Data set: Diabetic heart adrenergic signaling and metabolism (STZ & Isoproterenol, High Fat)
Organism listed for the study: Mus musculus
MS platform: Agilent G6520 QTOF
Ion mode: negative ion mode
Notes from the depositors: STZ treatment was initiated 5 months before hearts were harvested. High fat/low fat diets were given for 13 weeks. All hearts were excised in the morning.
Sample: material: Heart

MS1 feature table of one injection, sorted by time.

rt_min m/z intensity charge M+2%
0.17 314.904 7.6e2 - -
0.19 263.009 1.2e3 - -
0.22 193.055 9.1e2 - -
0.24 135.895 7.3e2 - -
0.27 249.040 1.4e3 - -
0.39 234.921 7.2e2 - -
0.45 193.055 8.8e2 - -
0.48 291.096 7.9e2 - -
0.48 171.138 6.9e2 - -
0.55 519.112 9.0e2 - -
0.55 422.233 8.6e2 - -
0.57 174.954 7.5e2 - -
0.58 208.074 1.4e3 - -
0.58 155.947 7.6e2 - -
0.58 212.084 6.8e2 - -
0.63 261.057 7.1e2 - -
0.65 176.984 8.1e2 - -
0.67 1010.008 6.8e2 - -
0.72 177.042 1.5e3 - -
0.72 233.926 9.3e2 - -
0.75 367.243 1.1e3 1 -
0.75 327.031 1.1e3 - -
0.75 196.906 9.8e2 - -
0.77 318.150 6.8e2 - -
0.78 248.973 1.3e3 - -
0.78 176.981 7.3e2 - -
0.80 345.091 1.1e3 - -
0.80 120.036 8.7e2 - -
0.82 173.958 9.4e2 - -
0.83 444.133 8.2e2 - -
0.85 249.038 1.4e3 - -
0.87 198.957 9.7e2 - -
0.87 212.082 8.2e2 - -
0.87 265.029 8.1e2 - -
0.90 316.880 6.9e2 - -
0.93 422.233 8.9e2 - -
0.95 465.135 1.4e3 - -
1.00 444.140 6.9e2 - -
1.02 235.001 8.7e2 - -
1.02 120.037 8.5e2 - -
1.02 259.922 7.1e2 - -
1.05 253.021 6.8e2 - -
1.07 599.528 7.4e2 - -
1.12 209.069 8.5e2 - -
1.12 176.986 7.1e2 - -
1.12 259.923 7.1e2 - -
1.12 291.102 7.0e2 - -
1.13 248.975 1.3e3 - -
1.16 174.956 6.9e2 - -
1.18 261.060 6.8e2 - -
1.20 339.037 7.0e2 - -
1.21 202.058 6.9e2 - -
1.23 465.136 1.3e3 - -
1.25 233.042 1.5e3 - -
1.25 345.091 1.1e3 - -
1.25 196.905 9.0e2 - -
1.25 272.103 7.0e2 - -
1.26 249.040 1.3e3 - -
1.26 234.922 7.0e2 - -
1.28 422.231 7.6e2 - -
1.31 195.908 1.2e3 - -
1.31 329.285 1.1e3 - -
1.33 327.032 9.3e2 - -
1.33 259.924 7.9e2 - -
1.33 120.036 7.6e2 - -
1.35 329.093 7.4e2 - -
1.40 265.149 7.7e2 - -
1.41 272.107 7.0e2 - -
1.43 444.135 9.4e2 - -
1.43 120.039 8.7e2 - -
1.45 198.955 1.0e3 - -
1.45 711.937 8.4e2 - -
1.48 389.310 1.4e3 1 -
1.48 637.210 1.1e3 - -
1.48 407.158 8.2e2 - -
1.50 193.056 1.1e3 - -
1.51 329.290 9.9e2 - -
1.53 263.013 9.6e2 - -
1.55 330.921 7.8e2 - -
1.56 599.530 1.2e3 - -
1.58 132.869 1.0e3 - -
1.58 209.071 8.0e2 - -
1.60 755.398 1.1e3 - -
1.60 633.327 7.4e2 - -
1.61 699.374 1.4e3 1 71
1.61 504.259 1.2e3 - -
1.61 519.116 9.8e2 - -
1.61 727.359 9.6e2 1 -
1.61 261.129 9.0e2 - -
1.61 753.377 9.0e2 1 -
1.61 671.347 8.7e2 - -
1.61 135.897 8.6e2 - -
1.61 202.055 8.3e2 - -
1.61 506.266 7.4e2 - -
1.61 468.253 7.2e2 - -
1.61 692.342 7.0e2 - -
1.61 666.339 6.8e2 - -
1.63 318.150 1.5e3 - -
1.63 291.104 1.4e3 - -
1.63 545.289 1.3e3 1 -
1.63 514.258 1.3e3 - -
1.63 414.257 1.1e3 - -
1.63 404.145 9.2e2 - -
1.63 290.076 8.8e2 - -
1.63 644.352 8.8e2 - -
1.63 693.347 8.2e2 - -
1.63 561.287 7.7e2 - -
1.63 560.296 7.2e2 - -
1.63 649.345 6.8e2 - -
1.65 458.224 1.4e3 - -
1.65 663.350 1.4e3 - -
1.65 664.340 1.1e3 - -
1.65 691.352 9.7e2 - -
1.65 401.193 9.2e2 - -
1.65 377.185 8.7e2 - -
1.65 737.372 8.3e2 - -
1.65 739.364 8.0e2 - -
1.65 674.358 7.3e2 - -
1.65 707.359 7.3e2 - -
1.65 717.376 7.2e2 - -
1.65 340.040 7.1e2 - -
1.65 164.981 7.1e2 - -
1.65 636.346 7.1e2 - -
1.66 673.362 1.5e3 - -
1.66 475.278 1.3e3 - -
1.66 341.037 1.3e3 - -
1.66 433.181 1.3e3 - -
1.66 607.375 1.3e3 - -
1.66 333.112 1.2e3 - -
1.66 360.146 1.2e3 - -
1.66 484.235 1.1e3 - -
1.66 528.272 1.1e3 - -
1.66 404.234 1.0e3 - -
1.66 498.254 9.8e2 - -
1.66 681.358 9.5e2 - -
1.66 477.261 9.4e2 - -
1.66 618.340 9.3e2 - -
1.66 645.353 9.1e2 - -
1.66 679.357 8.7e2 - -
1.66 304.175 7.9e2 - -
1.66 723.359 7.8e2 - -
1.66 705.355 7.3e2 - -
1.66 450.113 7.3e2 - -
1.68 332.102 1.6e3 - -
1.68 527.276 1.5e3 - -
1.68 288.069 1.4e3 - -
1.68 471.252 1.4e3 - -
1.68 689.358 1.3e3 - -
1.68 374.144 1.3e3 - -
1.68 177.045 1.3e3 - -
1.68 665.338 1.3e3 - -
1.68 422.116 1.3e3 - -
1.68 404.139 1.1e3 - -
1.68 176.984 9.8e2 - -
1.68 146.031 9.2e2 - -
1.68 192.072 9.2e2 - -
1.68 408.280 8.5e2 - -
1.68 343.114 7.8e2 - -
1.68 403.002 7.2e2 - -
1.68 647.343 7.2e2 - -
1.68 424.108 7.1e2 - -
1.68 603.965 6.8e2 - -
1.70 530.284 1.3e3 - -
1.70 390.253 1.2e3 - -
1.70 446.239 1.2e3 - -
1.70 514.272 1.2e3 - -
1.70 198.960 1.1e3 - -
1.70 423.101 1.1e3 - -
1.70 359.110 9.2e2 - -
1.70 556.308 8.7e2 - -
1.70 210.935 8.4e2 - -
1.70 318.077 8.1e2 - -
1.70 592.313 7.6e2 - -
1.70 250.986 7.2e2 - -
1.71 463.275 1.5e3 - -
1.71 253.022 1.5e3 - -
1.71 617.339 1.3e3 - -
1.71 304.069 1.3e3 - -
1.71 198.897 1.2e3 - -
1.71 246.902 1.0e3 - -
1.71 319.094 9.1e2 - -
1.71 174.957 9.1e2 - -
1.71 468.242 8.4e2 - -
1.71 263.007 8.3e2 - -
1.73 581.354 1.5e3 - -
1.73 637.334 1.1e3 - -
1.73 938.006 1.1e3 - -
1.73 583.303 1.0e3 - -
1.73 533.262 9.1e2 - -
1.73 695.342 8.7e2 - -
1.73 729.365 8.1e2 - -
1.75 174.060 1.5e3 - -
1.75 228.934 1.1e3 - -
1.75 601.271 1.0e3 - -
1.75 675.337 9.7e2 - -
1.75 579.288 8.9e2 - -
1.75 711.344 8.4e2 - -
1.75 406.252 7.9e2 - -
1.75 138.943 7.8e2 - -
1.75 204.914 7.3e2 - -
1.76 156.954 6.9e2 - -
1.78 258.922 1.3e3 - -
1.78 234.925 8.0e2 - -
1.79 162.841 1.2e3 - -
1.79 234.921 9.5e2 - -
1.79 134.976 7.7e2 - -
1.81 966.002 1.3e3 - -
1.81 288.911 1.0e3 - -
1.81 460.234 9.2e2 - -
1.81 255.825 9.2e2 - -
1.81 116.928 8.8e2 - -
1.81 1005.013 8.5e2 - -
1.83 473.262 1.4e3 - -
1.83 519.259 1.2e3 - -
1.83 132.868 1.1e3 - -
1.83 727.351 1.0e3 - -
1.83 717.347 7.3e2 - -
1.83 196.905 7.0e2 - -
1.84 435.276 1.5e3 - -
1.84 246.941 1.4e3 - -
1.84 545.251 1.2e3 - -
1.84 210.931 1.0e3 - -
1.84 300.928 1.0e3 - -
1.84 665.325 1.0e3 - -
1.84 713.354 9.0e2 - -
1.84 476.318 8.4e2 - -
1.84 504.288 7.8e2 - -
1.86 434.291 1.5e3 - -
1.86 617.286 1.5e3 - -
1.86 575.259 1.2e3 - -
1.86 671.316 1.1e3 - -
1.86 573.242 1.1e3 - -
1.86 663.339 1.0e3 - -
1.86 731.343 1.0e3 - -
1.86 733.351 7.5e2 - -
1.86 749.357 7.4e2 - -
1.88 635.354 1.5e3 - -
1.88 517.273 1.4e3 - -
1.88 559.253 1.4e3 - -
1.88 583.289 1.1e3 - -
1.88 600.534 1.1e3 - -
1.88 603.265 1.0e3 - -
1.88 729.354 1.0e3 - -
1.88 595.286 9.9e2 - -
1.88 619.298 9.8e2 - -
1.88 403.194 9.8e2 - -
1.88 687.319 9.2e2 - -
1.88 168.967 7.4e2 - -
1.88 679.338 7.0e2 - -
1.88 681.346 7.0e2 - -
1.88 153.870 6.9e2 - -
1.89 445.222 1.2e3 - -
1.89 531.270 1.2e3 - -
1.89 675.319 1.2e3 - -
1.89 615.281 1.1e3 - -
1.89 571.263 1.1e3 - -
1.89 794.316 1.1e3 - -
1.89 561.279 1.0e3 - -
1.89 689.317 1.0e3 - -
1.89 691.318 1.0e3 - -
1.89 569.265 1.0e3 - -
1.89 423.176 9.3e2 - -
1.89 715.338 9.3e2 - -
1.89 669.327 9.2e2 - -
1.89 563.275 8.3e2 - -
1.91 199.806 1.6e3 - -
1.91 557.247 1.6e3 - -
1.91 541.248 1.4e3 - -
1.91 505.252 1.4e3 - -
1.91 586.339 1.1e3 - -
1.91 639.316 1.1e3 - -
1.91 509.247 1.1e3 - -
1.91 655.330 9.7e2 - -
1.91 625.318 8.5e2 - -
1.91 695.330 8.0e2 - -
1.91 661.331 7.0e2 - -
1.93 118.905 1.5e3 - -
1.93 527.247 1.4e3 - -
1.93 539.251 1.4e3 - -
1.93 591.320 1.3e3 - -
1.93 555.248 1.2e3 - -
1.93 485.228 1.2e3 - -
1.93 155.073 1.2e3 - -
1.93 659.302 1.2e3 - -
1.93 641.303 1.1e3 - -
1.93 631.288 1.1e3 - -
1.93 497.227 1.1e3 - -
1.93 521.242 1.1e3 - -
1.93 442.142 1.1e3 - -
1.93 333.157 1.0e3 - -
1.93 523.261 9.6e2 - -
1.93 611.298 9.3e2 - -
1.93 643.317 8.6e2 - -
1.93 111.046 8.6e2 - -
1.93 701.339 8.4e2 - -
1.93 347.198 8.4e2 - -
1.93 753.380 7.5e2 - -
1.93 803.390 7.2e2 - -
1.94 475.262 1.2e3 - -
1.94 657.303 1.1e3 - -
1.94 565.288 1.1e3 - -
1.94 713.346 9.7e2 - -
1.94 531.282 9.6e2 - -
1.94 401.201 9.5e2 - -
1.94 687.309 9.2e2 - -
1.94 755.392 7.9e2 - -
1.96 116.914 1.2e3 - -
1.96 409.181 9.6e2 - -
1.96 507.253 9.2e2 - -
1.96 129.092 9.0e2 - -
1.96 185.084 8.8e2 - -
1.96 651.318 8.3e2 - -
1.96 693.972 8.2e2 - -
1.96 789.366 7.0e2 - -
1.96 153.092 6.9e2 - -
1.98 587.315 1.3e3 - -
1.98 613.279 1.2e3 - -
1.98 244.180 1.2e3 - -
1.98 155.071 1.0e3 - -
1.98 278.154 9.4e2 - -
1.98 451.223 8.2e2 - -
1.98 224.152 7.8e2 - -
1.98 747.351 7.8e2 - -
1.99 641.314 1.0e3 - -
1.99 241.107 9.6e2 - -
1.99 382.296 8.9e2 - -
1.99 693.323 8.9e2 - -
1.99 547.263 8.1e2 - -
1.99 695.339 8.0e2 - -
1.99 577.269 7.7e2 - -
1.99 438.278 7.0e2 - -
1.99 369.317 6.8e2 - -
2.01 271.107 1.2e3 - -
2.01 364.285 1.2e3 - -
2.01 419.323 1.1e3 - -
2.01 375.178 9.4e2 - -
2.01 425.175 8.9e2 - -
2.01 567.273 8.5e2 - -
2.01 495.232 8.1e2 - -
2.01 627.300 7.8e2 - -
2.01 125.098 6.8e2 - -
2.03 483.204 1.2e3 - -
2.03 90.986 1.0e3 - -
2.03 481.213 9.9e2 - -
2.03 444.237 7.7e2 - -
2.04 225.147 1.5e3 - -
2.04 334.311 1.3e3 - -
2.04 657.292 1.3e3 - -
2.04 527.251 1.2e3 - -
2.04 675.304 9.4e2 - -
2.04 139.077 9.1e2 - -
2.04 505.247 8.8e2 - -
2.04 667.324 7.4e2 - -
2.04 622.327 7.4e2 - -
2.06 212.083 1.1e3 - -
2.06 346.282 1.1e3 - -
2.06 255.093 1.1e3 - -
2.06 137.060 7.2e2 - -
2.06 109.997 7.2e2 - -
2.08 359.123 1.5e3 - -
2.08 473.388 1.4e3 - -
2.08 364.358 1.3e3 - -
2.08 533.376 1.0e3 - -
2.08 310.313 1.0e3 - -
2.08 655.326 9.9e2 - -
2.08 559.336 8.5e2 - -
2.08 289.061 8.1e2 - -
2.08 373.058 7.2e2 - -
2.09 227.197 1.6e3 - -
2.09 701.591 1.5e3 - -
2.09 617.479 1.2e3 - -
2.09 91.022 1.2e3 - -
2.09 623.573 1.1e3 - -
2.09 702.594 1.1e3 - -
2.09 343.299 1.0e3 - -
2.09 479.305 7.7e2 - -
2.11 152.884 1.4e3 - -
2.11 94.926 1.4e3 - -
2.11 557.243 1.3e3 - -
2.11 470.251 1.3e3 - -
2.11 469.205 1.2e3 - -
2.11 422.289 1.2e3 - -
2.11 406.299 1.1e3 - -
2.11 497.233 1.1e3 - -
2.11 372.068 9.5e2 - -
2.11 541.252 8.5e2 - -
2.11 315.109 8.3e2 - -
2.13 263.007 1.5e3 - -
2.13 76.971 1.4e3 - -
2.13 168.964 1.4e3 - -
2.13 941.204 1.3e3 1 -
2.13 1163.261 1.3e3 - -
2.13 150.886 1.2e3 - -
2.13 425.166 1.1e3 - -
2.13 278.153 1.0e3 - -
2.13 711.348 9.6e2 - -
2.13 944.203 9.2e2 - -
2.13 381.136 7.8e2 - -
2.13 755.402 7.6e2 - -
2.13 173.957 7.5e2 - -
